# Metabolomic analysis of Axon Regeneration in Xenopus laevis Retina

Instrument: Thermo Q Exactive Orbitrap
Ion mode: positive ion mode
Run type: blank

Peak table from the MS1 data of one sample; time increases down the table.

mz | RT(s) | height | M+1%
284.3222 | 104 | 2.3e5 | -
437.2345 | 104 | 2.0e5 | -
476.3053 | 104 | 2.0e5 | -
483.2472 | 104 | 2.0e5 | -
537.3385 | 104 | 1.9e5 | -
664.4612 | 104 | 1.8e5 | 46
409.1824 | 104 | 1.8e5 | -
278.1167 | 104 | 1.7e5 | -
527.2734 | 104 | 1.7e5 | -
449.2861 | 104 | 1.6e5 | -
597.3384 | 104 | 1.5e5 | -
405.0523 | 104 | 1.5e5 | -
332.2115 | 104 | 1.5e5 | -
571.2994 | 104 | 1.3e5 | -
81.9883 | 104 | 1.3e5 | -
507.3278 | 104 | 1.3e5 | 49
615.3253 | 104 | 1.2e5 | -
553.3124 | 104 | 1.2e5 | -
742.4483 | 104 | 1.2e5 | -
101.1076 | 104 | 1.1e5 | -
405.2599 | 104 | 1.1e5 | -
551.2519 | 104 | 1.1e5 | -
121.9743 | 104 | 1.1e5 | -
678.4771 | 104 | 1.1e5 | -
496.0925 | 104 | 1.1e5 | -
295.0781 | 104 | 1.0e5 | -
551.3538 | 104 | 1.0e5 | -
612.3672 | 104 | 1.0e5 | -
377.1769 | 104 | 1.0e5 | -
99.0919 | 104 | 9.6e4 | -
529.2702 | 104 | 9.0e4 | -
85.0765 | 104 | 8.5e4 | -
523.3214 | 104 | 8.5e4 | -
641.3646 | 104 | 7.9e4 | -
480.2887 | 104 | 7.9e4 | -
439.2209 | 104 | 7.7e4 | -
635.4542 | 104 | 7.5e4 | -
506.3533 | 104 | 7.5e4 | -
591.4280 | 104 | 7.0e4 | -
587.1153 | 104 | 6.5e4 | -
709.4909 | 104 | 4.3e4 | -
342.1010 | 105 | 5.2e5 | 24
146.0186 | 105 | 1.3e5 | -
361.1454 | 106 | 1.2e5 | -
421.0470 | 106 | 9.1e4 | -
392.2124 | 106 | 7.6e4 | -
280.0874 | 106 | 7.4e4 | -
512.0876 | 106 | 7.2e4 | -
479.2952 | 106 | 7.0e4 | -
226.1643 | 106 | 6.4e4 | -
527.0792 | 106 | 6.4e4 | -
766.5291 | 106 | 5.9e4 | -
547.4019 | 106 | 5.3e4 | -
438.3778 | 106 | 4.3e4 | -
284.2060 | 107 | 5.2e5 | -
336.3100 | 107 | 5.2e5 | -
336.2734 | 107 | 5.0e5 | -
350.3256 | 107 | 4.9e5 | 24
322.1347 | 107 | 4.9e5 | 18
387.0860 | 107 | 4.9e5 | 28
328.2321 | 107 | 4.2e5 | -
350.1659 | 107 | 4.2e5 | -
432.2791 | 107 | 3.9e5 | -
495.0891 | 107 | 3.7e5 | -
630.2673 | 107 | 3.5e5 | 41
488.3568 | 107 | 3.3e5 | -
522.3179 | 107 | 3.2e5 | -
347.1299 | 107 | 2.7e5 | -
364.3411 | 107 | 2.5e5 | -
460.2750 | 107 | 2.0e5 | -
285.2893 | 107 | 1.9e5 | -
254.1955 | 107 | 1.8e5 | -
590.4247 | 107 | 1.8e5 | -
698.4224 | 107 | 1.8e5 | -
71.0246 | 107 | 1.7e5 | -
284.3398 | 107 | 1.7e5 | -
290.1661 | 107 | 1.6e5 | -
293.1081 | 107 | 1.6e5 | -
452.3205 | 107 | 1.6e5 | -
634.4509 | 107 | 1.6e5 | -
400.3047 | 107 | 1.5e5 | -
115.1230 | 107 | 1.4e5 | -
472.3622 | 107 | 1.4e5 | -
338.2599 | 107 | 1.4e5 | -
403.0811 | 107 | 1.3e5 | -
207.1587 | 107 | 1.3e5 | -
458.3463 | 107 | 1.3e5 | -
252.2162 | 107 | 1.3e5 | -
372.2581 | 107 | 1.3e5 | -
366.2840 | 107 | 1.2e5 | -
282.2269 | 107 | 1.2e5 | -
621.4389 | 107 | 1.2e5 | -
380.3360 | 107 | 1.2e5 | -
533.3864 | 107 | 1.2e5 | -
708.4876 | 107 | 1.1e5 | -
567.3473 | 107 | 1.1e5 | -
334.2862 | 107 | 1.1e5 | -
597.1303 | 107 | 1.1e5 | -
555.1624 | 107 | 1.1e5 | -
391.1924 | 107 | 1.0e5 | -
462.2968 | 107 | 1.0e5 | -
374.3407 | 107 | 1.0e5 | -
394.3517 | 107 | 9.9e4 | -
536.3638 | 107 | 9.8e4 | -
417.2080 | 107 | 9.4e4 | -
893.2097 | 107 | 9.0e4 | 61
524.3148 | 107 | 8.8e4 | -
424.3621 | 107 | 8.0e4 | -
366.1603 | 107 | 8.0e4 | -
463.3012 | 107 | 7.9e4 | -
241.1832 | 107 | 7.6e4 | -
474.2906 | 107 | 7.3e4 | -
416.2845 | 107 | 6.5e4 | -
223.1535 | 107 | 6.3e4 | -
202.0536 | 107 | 5.5e4 | -
560.4142 | 107 | 5.3e4 | -
343.0446 | 107 | 5.2e4 | -
564.3579 | 107 | 5.1e4 | -
258.3058 | 107 | 5.1e4 | -
192.1379 | 107 | 5.0e4 | -
400.1814 | 107 | 5.0e4 | -
497.0848 | 107 | 4.7e4 | -
81.0462 | 107 | 4.5e4 | -
477.3088 | 107 | 4.4e4 | -
197.2089 | 107 | 4.4e4 | -
272.2577 | 107 | 4.3e4 | -
88.1125 | 112 | 5.2e5 | -
360.3614 | 112 | 4.2e5 | 24
337.1454 | 112 | 4.2e5 | -
146.1172 | 112 | 4.0e5 | -
233.2006 | 112 | 3.5e5 | -
349.1823 | 112 | 3.4e5 | -
346.3095 | 112 | 3.2e5 | -
271.1509 | 112 | 3.2e5 | -
296.2939 | 112 | 2.9e5 | -
314.3044 | 112 | 2.8e5 | -
111.0918 | 112 | 2.6e5 | -
106.0458 | 112 | 2.6e5 | -
312.2888 | 112 | 2.5e5 | -
139.1227 | 112 | 2.4e5 | -
320.2884 | 112 | 2.2e5 | -
371.0913 | 112 | 2.2e5 | -
318.2783 | 112 | 2.2e5 | -
270.2785 | 112 | 2.1e5 | -
393.2083 | 112 | 1.9e5 | -
348.3251 | 112 | 1.8e5 | -
579.1598 | 112 | 1.8e5 | 47
101.1076 | 112 | 1.8e5 | -
158.1536 | 112 | 1.7e5 | -
320.2939 | 112 | 1.7e5 | -
155.1539 | 112 | 1.6e5 | -
365.1562 | 112 | 1.6e5 | -
341.2652 | 112 | 1.5e5 | -
321.1301 | 112 | 1.4e5 | -
368.4241 | 112 | 1.2e5 | -
326.3772 | 112 | 1.2e5 | -
228.2317 | 112 | 1.1e5 | -
277.1043 | 112 | 1.1e5 | -
502.3725 | 112 | 1.0e5 | -
405.0522 | 112 | 9.7e4 | -
289.1404 | 112 | 9.5e4 | -
75.0940 | 112 | 9.5e4 | -
327.2497 | 112 | 9.1e4 | -
366.2911 | 112 | 8.9e4 | -
355.2809 | 112 | 8.4e4 | -
242.2836 | 112 | 8.3e4 | -
391.1924 | 112 | 7.7e4 | -
403.0811 | 112 | 7.7e4 | -
457.2758 | 112 | 7.0e4 | -
326.2528 | 113 | 4.1e5 | -
326.1571 | 113 | 2.2e5 | -
354.2840 | 113 | 2.1e5 | -
297.2458 | 113 | 1.8e5 | -
338.1659 | 113 | 1.6e5 | -
239.1483 | 113 | 1.5e5 | -
546.3987 | 113 | 1.5e5 | -
141.1019 | 113 | 1.5e5 | -
403.1924 | 113 | 1.4e5 | -
378.3568 | 113 | 1.2e5 | -
378.1970 | 113 | 1.1e5 | -
434.2656 | 113 | 1.0e5 | -
389.2564 | 113 | 9.7e4 | -
351.1692 | 113 | 8.6e4 | -
323.2975 | 113 | 8.6e4 | -
312.2159 | 113 | 8.4e4 | -
206.1019 | 113 | 8.2e4 | -
257.1782 | 113 | 7.8e4 | -
523.3214 | 113 | 7.3e4 | -
405.2079 | 113 | 7.3e4 | -
705.1334 | 113 | 6.9e4 | -
408.3673 | 113 | 6.9e4 | -
213.1522 | 113 | 3.7e4 | -
146.1172 | 121 | 5.4e5 | -
88.1125 | 121 | 5.2e5 | -
215.1249 | 121 | 5.1e5 | -
360.3615 | 121 | 5.0e5 | -
233.2007 | 121 | 5.0e5 | 15
349.1823 | 121 | 3.9e5 | -
271.1509 | 121 | 3.7e5 | -
312.2888 | 121 | 3.4e5 | -
346.3095 | 121 | 3.2e5 | 30
296.2939 | 121 | 3.2e5 | -
371.0913 | 121 | 2.9e5 | -
318.2783 | 121 | 2.9e5 | -
256.2628 | 121 | 2.8e5 | -
270.2785 | 121 | 2.7e5 | -
155.1539 | 121 | 2.5e5 | -
158.1536 | 121 | 2.4e5 | -
186.1848 | 121 | 2.0e5 | -
172.1692 | 121 | 2.0e5 | -
309.2261 | 121 | 2.0e5 | -
341.2652 | 121 | 1.9e5 | -
579.1599 | 121 | 1.9e5 | -
393.2084 | 121 | 1.9e5 | -
319.2948 | 121 | 1.8e5 | -
279.1002 | 121 | 1.8e5 | -
348.3252 | 121 | 1.8e5 | -
173.0782 | 121 | 1.7e5 | -
228.2317 | 121 | 1.7e5 | -
321.1301 | 121 | 1.6e5 | -
365.1563 | 121 | 1.6e5 | -
200.2004 | 121 | 1.6e5 | -
320.2939 | 121 | 1.5e5 | -
327.2497 | 121 | 1.5e5 | -
259.1510 | 121 | 1.5e5 | -
409.1825 | 121 | 1.4e5 | -
214.2161 | 121 | 1.4e5 | -
277.1043 | 121 | 1.4e5 | -
289.1404 | 121 | 1.3e5 | -
527.2732 | 121 | 1.3e5 | -
329.1926 | 121 | 1.3e5 | -
245.1353 | 121 | 1.2e5 | -
255.1561 | 121 | 1.2e5 | -
493.3122 | 121 | 1.2e5 | -
242.2472 | 121 | 1.2e5 | -
449.2862 | 121 | 1.1e5 | -
272.2941 | 121 | 1.1e5 | -
355.2810 | 121 | 1.1e5 | -
153.1383 | 121 | 1.0e5 | -
233.0781 | 121 | 1.0e5 | -
437.2346 | 121 | 9.9e4 | -
315.1770 | 121 | 9.5e4 | -
91.0545 | 121 | 9.3e4 | -
254.2835 | 121 | 9.0e4 | -
146.0186 | 121 | 8.6e4 | -
302.2836 | 121 | 8.4e4 | -
371.2394 | 121 | 8.4e4 | -
553.3123 | 121 | 7.8e4 | -
374.3407 | 121 | 7.4e4 | -
480.2889 | 121 | 6.7e4 | -
317.0484 | 121 | 6.6e4 | -
283.1743 | 121 | 6.6e4 | -
71.0820 | 121 | 6.4e4 | -
507.3276 | 121 | 6.2e4 | -
463.3011 | 121 | 6.1e4 | -
113.0711 | 122 | 3.7e4 | -
295.0782 | 123 | 9.4e4 | -
229.1405 | 123 | 8.7e4 | -
196.1257 | 123 | 3.6e4 | -
428.2128 | 127 | 8.6e4 | -
381.2163 | 127 | 5.7e4 | -
279.0793 | 127 | 5.0e4 | -
128.1069 | 127 | 4.8e4 | -
202.0540 | 127 | 4.8e4 | -
83.0566 | 128 | 2.2e5 | -
126.1277 | 128 | 4.2e4 | -
516.3884 | 129 | 8.7e4 | -
352.1927 | 129 | 7.6e4 | -
203.9951 | 129 | 6.1e4 | -
390.2397 | 129 | 5.8e4 | -
192.1379 | 129 | 5.5e4 | -
83.0533 | 131 | 1.4e5 | -
434.2659 | 131 | 1.3e5 | -
83.0519 | 131 | 1.2e5 | -
98.0967 | 131 | 5.4e4 | -
278.0846 | 131 | 5.4e4 | -
86.0969 | 132 | 2.8e5 | -
422.3829 | 132 | 9.5e4 | -
523.3216 | 132 | 8.5e4 | -
366.1609 | 132 | 7.2e4 | -
600.2203 | 132 | 6.1e4 | -
203.0243 | 132 | 5.3e4 | -
709.4912 | 132 | 5.1e4 | -
340.1454 | 132 | 4.8e4 | -
336.2736 | 133 | 5.2e5 | -
350.1661 | 133 | 4.6e5 | 24
630.2673 | 133 | 3.1e5 | -
603.2393 | 133 | 3.0e5 | 20
354.2842 | 133 | 2.9e5 | -
326.1573 | 133 | 2.8e5 | -
566.3444 | 133 | 2.6e5 | 39
355.1237 | 133 | 2.4e5 | 32
610.3704 | 133 | 2.3e5 | 29
478.2921 | 133 | 2.3e5 | -
320.2885 | 133 | 2.2e5 | -
254.1956 | 133 | 2.0e5 | -
293.1081 | 133 | 1.9e5 | -
290.1662 | 133 | 1.9e5 | -
654.3965 | 133 | 1.8e5 | 54
698.4228 | 133 | 1.6e5 | 34
380.3361 | 133 | 1.5e5 | -
403.1925 | 133 | 1.3e5 | -
472.3623 | 133 | 1.2e5 | -
361.1456 | 133 | 1.2e5 | -
323.2977 | 133 | 1.2e5 | -
408.3675 | 133 | 1.1e5 | -
462.2970 | 133 | 1.1e5 | -
489.3605 | 133 | 9.0e4 | -
752.5142 | 133 | 8.4e4 | -
219.0565 | 133 | 8.0e4 | -
587.1154 | 133 | 7.3e4 | -
417.2080 | 133 | 7.2e4 | -
296.0907 | 133 | 6.9e4 | -
180.1743 | 133 | 6.7e4 | -
213.1522 | 133 | 6.5e4 | -
445.3343 | 133 | 6.5e4 | -
786.4749 | 133 | 6.3e4 | -
77.0390 | 133 | 6.2e4 | -
474.2908 | 133 | 5.4e4 | -
452.3208 | 134 | 2.2e5 | 27
256.2629 | 134 | 2.0e5 | -
590.4252 | 134 | 1.7e5 | 37
533.3867 | 134 | 1.2e5 | -
405.2082 | 134 | 1.0e5 | -
389.1767 | 134 | 8.0e4 | -
506.3235 | 134 | 7.9e4 | -
551.2521 | 134 | 7.3e4 | -
333.2990 | 134 | 7.0e4 | -
480.2891 | 134 | 6.7e4 | -
578.9043 | 134 | 6.5e4 | -
438.3779 | 134 | 6.2e4 | -
215.9830 | 134 | 6.2e4 | -
547.4023 | 134 | 6.2e4 | -
416.2845 | 134 | 5.9e4 | -
329.2355 | 134 | 5.6e4 | -
200.2369 | 134 | 5.1e4 | -
339.1694 | 134 | 4.9e4 | -
292.2192 | 134 | 4.6e4 | -
634.4512 | 136 | 1.4e5 | -
118.0863 | 136 | 1.3e5 | -
77.0715 | 136 | 1.0e5 | -
524.3152 | 136 | 9.3e4 | -
286.3098 | 136 | 6.2e4 | -
240.0272 | 136 | 5.6e4 | -
279.0704 | 136 | 5.4e4 | -
428.3362 | 137 | 1.2e5 | -
352.1927 | 137 | 6.3e4 | -
280.1902 | 137 | 5.4e4 | -
136.0504 | 139 | 4.9e5 | -
149.0820 | 139 | 1.7e5 | -
108.0810 | 139 | 6.1e4 | -
104.0709 | 139 | 3.7e4 | -
94.0530 | 141 | 1.7e5 | -
292.2838 | 141 | 4.9e4 | -
84.0813 | 142 | 2.7e5 | -
249.1693 | 142 | 5.0e4 | -
114.0663 | 143 | 8.8e4 | -
180.1591 | 143 | 6.4e4 | -
74.1141 | 143 | 5.6e4 | -
158.0962 | 143 | 4.1e4 | -
105.0450 | 143 | 3.9e4 | -
108.0684 | 145 | 1.5e5 | -
139.0694 | 146 | 1.4e5 | -
420.3311 | 146 | 1.4e5 | -
237.1692 | 146 | 8.5e4 | -
305.2510 | 146 | 5.5e4 | -
115.0503 | 146 | 5.2e4 | -
199.1689 | 146 | 5.1e4 | -
74.1032 | 146 | 5.0e4 | -
655.3998 | 146 | 4.6e4 | -
278.2683 | 146 | 4.3e4 | -
224.1852 | 147 | 5.2e5 | -
282.3150 | 147 | 4.2e5 | -
630.2675 | 147 | 3.9e5 | 44
331.2084 | 147 | 3.6e5 | -
295.0877 | 147 | 3.6e5 | -
488.3573 | 147 | 3.6e5 | -
511.0847 | 147 | 3.5e5 | -
305.1564 | 147 | 3.3e5 | -
313.1979 | 147 | 3.2e5 | -
166.1435 | 147 | 2.7e5 | -
146.1174 | 147 | 2.7e5 | -
338.1660 | 147 | 2.7e5 | -
342.1011 | 147 | 2.6e5 | -
522.3183 | 147 | 2.6e5 | -
444.3311 | 147 | 2.6e5 | -
252.2164 | 147 | 2.2e5 | -
207.1588 | 147 | 2.1e5 | -
520.3320 | 147 | 2.1e5 | -
67.0297 | 147 | 1.9e5 | -
664.4619 | 147 | 1.9e5 | -
262.1352 | 147 | 1.9e5 | -
173.0782 | 147 | 1.9e5 | -
282.2271 | 147 | 1.6e5 | -
309.2263 | 147 | 1.5e5 | -
380.2130 | 147 | 1.3e5 | -
394.3520 | 147 | 1.2e5 | -
226.1645 | 147 | 1.1e5 | -
307.0783 | 147 | 1.0e5 | -
365.3448 | 147 | 9.8e4 | -
